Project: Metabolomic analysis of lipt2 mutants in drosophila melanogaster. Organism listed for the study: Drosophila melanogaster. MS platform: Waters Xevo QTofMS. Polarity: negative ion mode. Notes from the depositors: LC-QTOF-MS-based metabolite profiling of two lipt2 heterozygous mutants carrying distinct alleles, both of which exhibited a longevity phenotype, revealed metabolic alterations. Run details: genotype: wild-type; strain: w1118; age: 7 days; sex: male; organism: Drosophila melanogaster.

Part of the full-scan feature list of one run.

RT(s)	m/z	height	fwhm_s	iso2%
159	89.020	4.1e0	5	-
161	218.005	7.1e0	6	-
161	61.016	2.0e0	7	-
161	114.057	3.0e0	6	-
162	142.975	1.5e1	15	-
165	60.017	6.1e0	11	-
165	299.011	3.0e0	2	-
166	187.016	2.0e0	11	-
167	242.968	7.1e0	3	-
168	188.979	7.1e0	6	-
171	184.097	2.0e0	6	-
172	174.061	4.1e0	5	-
172	179.056	2.0e0	9	-
173	144.046	1.4e1	4	-
173	142.020	1.0e1	7	-
173	105.023	5.1e0	6	-
173	172.041	5.8e0	5	-
173	60.019	5.1e0	4	-
174	128.958	9.1e0	11	-
177	179.056	2.0e0	9	-
178	203.996	4.1e0	4	-
178	91.007	3.0e0	5	-
179	128.963	9.1e0	6	-
179	125.048	5.1e0	6	-
180	299.003	7.1e0	4	-
181	158.990	6.1e0	5	-
182	218.008	1.2e1	6	-
183	60.019	5.1e0	5	-
185	89.024	1.0e1	6	-
187	128.958	7.1e0	6	-
187	99.048	4.1e0	6	-
188	128.008	4.1e0	8	-
189	60.019	6.1e0	8	-
189	103.003	3.0e0	2	-
189	188.973	8.1e0	5	-
189	114.058	3.0e0	7	-
191	142.019	1.1e1	14	-
192	70.943	3.0e0	10	-
192	200.095	2.0e0	6	-
193	192.959	4.1e0	4	-
